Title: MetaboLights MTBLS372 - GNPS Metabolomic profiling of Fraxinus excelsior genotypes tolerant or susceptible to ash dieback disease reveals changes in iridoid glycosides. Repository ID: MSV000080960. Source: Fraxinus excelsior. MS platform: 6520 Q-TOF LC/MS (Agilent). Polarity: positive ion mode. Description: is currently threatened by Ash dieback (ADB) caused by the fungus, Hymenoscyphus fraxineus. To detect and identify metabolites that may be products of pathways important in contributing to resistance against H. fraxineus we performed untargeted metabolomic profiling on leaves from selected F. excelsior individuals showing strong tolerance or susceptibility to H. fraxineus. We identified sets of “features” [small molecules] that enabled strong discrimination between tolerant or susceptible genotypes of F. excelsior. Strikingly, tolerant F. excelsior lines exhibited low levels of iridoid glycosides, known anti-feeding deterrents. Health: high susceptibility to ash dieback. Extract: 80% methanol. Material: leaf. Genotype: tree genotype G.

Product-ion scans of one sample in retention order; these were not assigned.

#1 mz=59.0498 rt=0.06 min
<mz_values>59.048 43.054 42.031 41.431 41.037 40.549 40.494</mz_values>
<intensity_values>1000 25 89 12 94 11 220</intensity_values>

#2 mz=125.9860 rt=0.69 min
<mz_values>116.932 110.029 110.005 109.027 108.090 108.043 101.080 100.930 98.960 86.008 85.969 85.025 84.961 78.022 72.932 66.020 59.044 58.970 56.961 56.941 55.934 55.047 55.017 47.047 45.034 43.021</mz_values>
<intensity_values>44 54 82 21 36 115 32 49 41 53 22 28 1000 211 23 139 32 28 32 21 128 34 97 182 29 73</intensity_values>

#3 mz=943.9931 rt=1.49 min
<mz_values>944.001 928.074 921.130 881.758 808.004 802.676 703.652 682.097 675.926 667.721 666.976 643.675 584.748 570.079 556.691 515.929 503.263 491.071 401.390 387.863 386.038 379.341 308.303 240.110 155.156 137.123 137.070 136.054 119.075</mz_values>
<intensity_values>890 74 76 144 141 65 51 56 77 102 148 58 108 73 63 143 56 53 84 51 51 88 162 188 54 103 480 1000 56</intensity_values>

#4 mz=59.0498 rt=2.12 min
<mz_values>59.050 43.103 43.055 42.033 41.371 41.264 41.065 41.038 40.534 40.494</mz_values>
<intensity_values>1000 13 64 14 11 11 22 31 13 150</intensity_values>

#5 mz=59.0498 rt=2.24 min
<mz_values>59.050 50.989 44.055 42.069 41.037 40.494</mz_values>
<intensity_values>1000 23 8 14 103 261</intensity_values>

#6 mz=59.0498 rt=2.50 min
<mz_values>59.050 54.830 42.243 41.771 41.039 40.901 40.492</mz_values>
<intensity_values>1000 17 13 13 214 25 131</intensity_values>

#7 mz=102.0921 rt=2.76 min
<mz_values>64.017 61.061 61.037 61.008 59.050 44.058 43.055 42.035 41.040</mz_values>
<intensity_values>30 27 37 93 21 36 1000 424 183</intensity_values>

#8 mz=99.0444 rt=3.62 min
<mz_values>60.054 59.050 43.055 42.035 41.040</mz_values>
<intensity_values>29 1000 517 257 123</intensity_values>

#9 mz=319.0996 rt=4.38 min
<mz_values>319.099 317.261 316.134 306.018 301.093 284.997 282.002 261.993 259.093 257.076 245.057 220.794 214.974 213.991 212.984 189.000 159.060 157.084 140.990 114.056 104.970 98.971 85.034 80.945 62.982</mz_values>
<intensity_values>1000 9 12 9 49 12 10 13 9 20 40 8 13 11 35 23 21 16 9 21 20 11 16 9 11</intensity_values>

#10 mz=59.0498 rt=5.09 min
<mz_values>59.050 43.055 42.033 41.039 40.553 40.497</mz_values>
<intensity_values>1000 57 65 184 20 142</intensity_values>

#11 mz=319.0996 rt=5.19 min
<mz_values>319.099 301.089 283.088 274.934 259.069 246.064 245.054 239.031 218.980 216.907 212.870 198.864 186.091 181.951 159.064 121.059</mz_values>
<intensity_values>1000 58 7 9 54 13 8 19 7 22 8 16 16 10 7 20</intensity_values>

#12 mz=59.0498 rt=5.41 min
<mz_values>59.049 42.180 42.034 42.008 41.062 41.038 40.549 40.494</mz_values>
<intensity_values>1000 17 8 6 7 22 12 108</intensity_values>

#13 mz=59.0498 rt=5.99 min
<mz_values>59.049 43.038 42.076 42.063 42.031 41.070 41.038 41.018 40.797 40.521 40.495</mz_values>
<intensity_values>1000 102 23 24 102 23 180 40 36 24 96</intensity_values>

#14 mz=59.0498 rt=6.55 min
<mz_values>59.050 44.012 42.143 41.039 40.495</mz_values>
<intensity_values>1000 48 11 121 78</intensity_values>

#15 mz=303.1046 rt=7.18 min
<mz_values>303.103 285.039 264.009 246.063 243.081 229.997 228.871 226.998 224.139 222.881 211.930 202.943 200.962 184.976 182.973 179.990 176.090 175.017 170.058 162.126 141.015 136.994 122.058 121.051 114.066 112.058 103.950 102.049 91.054 88.972</mz_values>
<intensity_values>1000 29 25 35 26 29 29 31 17 19 26 20 24 99 82 23 43 21 18 33 61 32 17 20 102 32 31 21 62 57</intensity_values>

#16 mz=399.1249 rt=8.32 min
<mz_values>399.126 393.242 382.172 382.035 378.068 362.961 359.293 359.251 355.115 350.254 348.170 330.992 286.827 283.765 273.878 239.028 238.892 237.072 220.014 194.936 194.882 185.935 175.217 175.101 175.034 134.103 121.050 102.017 101.992 101.853 80.975 80.951 73.983</mz_values>
<intensity_values>1000 49 29 138 27 121 58 120 72 26 52 29 42 63 53 34 150 211 81 116 50 101 28 34 126 34 84 41 39 28 39 74 34</intensity_values>

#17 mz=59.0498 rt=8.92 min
<mz_values>59.049 56.916 41.039 40.518 40.494</mz_values>
<intensity_values>1000 9 111 38 159</intensity_values>

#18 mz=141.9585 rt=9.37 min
<mz_values>116.999 112.087 109.032 104.011 103.956 97.969 84.959 84.079 81.029 80.992 66.018 62.980 62.928 61.066 59.050 56.967 43.056 42.034 41.037</mz_values>
<intensity_values>25 35 32 59 78 75 342 38 26 22 29 41 111 40 30 38 1000 608 22</intensity_values>

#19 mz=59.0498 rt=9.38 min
<mz_values>59.050 44.060 44.013 42.038 41.040 40.835 40.799 40.775 40.575 40.528 40.493</mz_values>
<intensity_values>1000 11 57 21 34 16 30 11 11 20 137</intensity_values>

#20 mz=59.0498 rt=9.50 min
<mz_values>59.050 43.018 42.164 42.147 42.060 42.034 41.038 40.537 40.498</mz_values>
<intensity_values>1000 42 17 22 13 46 64 16 113</intensity_values>

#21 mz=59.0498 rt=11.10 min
<mz_values>59.050 43.038 43.019 42.172 42.053 42.008 41.093 41.039 40.494</mz_values>
<intensity_values>1000 48 25 11 11 20 12 91 168</intensity_values>

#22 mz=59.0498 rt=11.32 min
<mz_values>59.050 51.993 43.048 43.016 42.035 41.144 41.068 41.037 40.524 40.492</mz_values>
<intensity_values>1000 17 29 51 117 10 11 102 10 54</intensity_values>

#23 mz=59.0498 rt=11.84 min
<mz_values>59.050 43.017 42.066 42.033 41.286 41.040 40.852 40.494</mz_values>
<intensity_values>1000 16 13 62 17 137 10 115</intensity_values>

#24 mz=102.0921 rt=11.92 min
<mz_values>64.017 61.053 61.008 59.050 44.059 43.055 42.035 41.040</mz_values>
<intensity_values>33 23 67 25 38 1000 437 206</intensity_values>

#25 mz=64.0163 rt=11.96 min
<mz_values>58.647 54.220 53.582 53.523 42.601</mz_values>
<intensity_values>97 65 125 1000 71</intensity_values>

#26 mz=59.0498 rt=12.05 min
<mz_values>59.050 43.052 42.042 41.039 40.561 40.494</mz_values>
<intensity_values>1000 37 54 43 21 193</intensity_values>

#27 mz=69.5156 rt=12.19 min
<mz_values>55.055 51.712 49.580 49.015 49.000 48.482 48.403 47.719 43.096 43.057 43.027 41.630 41.085 41.022 40.794</mz_values>
<intensity_values>1000 34 32 76 129 562 40 34 41 183 80 33 42 233 40</intensity_values>

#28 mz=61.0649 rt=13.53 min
<mz_values>51.484 43.054 41.043 40.498</mz_values>
<intensity_values>74 1000 312 305</intensity_values>

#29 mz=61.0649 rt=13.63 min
<mz_values>55.023 50.140 44.054 43.095 43.058 41.352 41.037 40.494</mz_values>
<intensity_values>162 61 76 51 461 55 347 1000</intensity_values>

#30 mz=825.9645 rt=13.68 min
<mz_values>825.962 804.138 785.897 695.910 694.192 693.946 672.740 663.469 662.826 640.311 629.036 610.816 581.942 565.968 562.704 540.141 446.468 391.942 340.155 212.059 151.965 43.064</mz_values>
<intensity_values>1000 26 11 39 15 37 10 16 10 10 53 11 9 13 10 24 12 21 10 14 35 10</intensity_values>

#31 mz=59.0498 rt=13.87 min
<mz_values>59.050 43.202 43.056 42.037 41.040 40.551 40.495</mz_values>
<intensity_values>1000 20 62 20 164 11 116</intensity_values>

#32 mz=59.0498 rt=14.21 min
<mz_values>59.051 44.015 42.034 41.072 41.057 41.038 40.495</mz_values>
<intensity_values>1000 30 132 11 25 62 47</intensity_values>

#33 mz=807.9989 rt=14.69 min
<mz_values>808.002 773.187 741.931 683.835 675.983 646.449 604.596 598.931 598.776 598.726 579.802 562.973 547.360 545.152 540.310 509.068 488.660 440.666 387.941 384.845 380.458 338.712 318.127 243.930 222.161 217.036 216.982 213.190 205.121 112.002 111.970</mz_values>
<intensity_values>1000 55 15 15 57 22 63 17 20 31 25 23 54 23 22 43 19 15 20 23 17 20 24 26 17 18 94 16 17 18 25</intensity_values>

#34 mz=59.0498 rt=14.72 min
<mz_values>59.051 44.305 43.055 43.012 42.082 42.036 41.039 40.494</mz_values>
<intensity_values>1000 12 60 21 17 35 112 81</intensity_values>

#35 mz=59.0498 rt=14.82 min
<mz_values>59.049 46.984 43.102 43.057 43.019 42.034 41.094 41.052 41.036 40.552 40.520 40.495</mz_values>
<intensity_values>1000 21 11 105 32 58 15 36 69 12 25 196</intensity_values>

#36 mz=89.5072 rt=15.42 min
<mz_values>85.930 84.966 82.939 81.941 77.038 75.915 74.058 72.936 72.043 70.963 70.048 70.002 68.994 68.960 56.078 51.983 51.000 49.987 49.002 44.046 42.035</mz_values>
<intensity_values>55 53 41 291 45 25 37 82 39 28 34 194 687 27 29 79 28 55 1000 209 43</intensity_values>

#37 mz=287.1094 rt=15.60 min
<mz_values>287.113 282.837 270.088 270.049 253.880 243.026 229.904 226.970 224.869 222.907 216.157 209.976 209.931 206.917 190.991 188.911 162.921 148.057 113.069 80.951 71.966</mz_values>
<intensity_values>1000 55 43 62 85 76 48 26 22 27 31 28 36 25 33 184 75 49 25 115 30</intensity_values>

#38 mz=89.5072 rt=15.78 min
<mz_values>81.940 74.946 70.031 69.996 69.071 68.994 68.959 67.028 58.957 55.987 55.933 51.021 49.949 49.002 47.988 44.047 43.012 42.997 42.016 41.017 40.984</mz_values>
<intensity_values>141 23 78 82 54 1000 65 245 31 24 40 23 46 379 49 46 58 84 60 151 160</intensity_values>

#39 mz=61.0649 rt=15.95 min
<mz_values>54.167 44.059 43.099 43.054 41.040 40.493</mz_values>
<intensity_values>43 180 66 1000 98 553</intensity_values>

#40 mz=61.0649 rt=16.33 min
<mz_values>50.760 45.025 43.139 43.117 43.054 41.159 41.041</mz_values>
<intensity_values>53 254 59 96 1000 134 510</intensity_values>
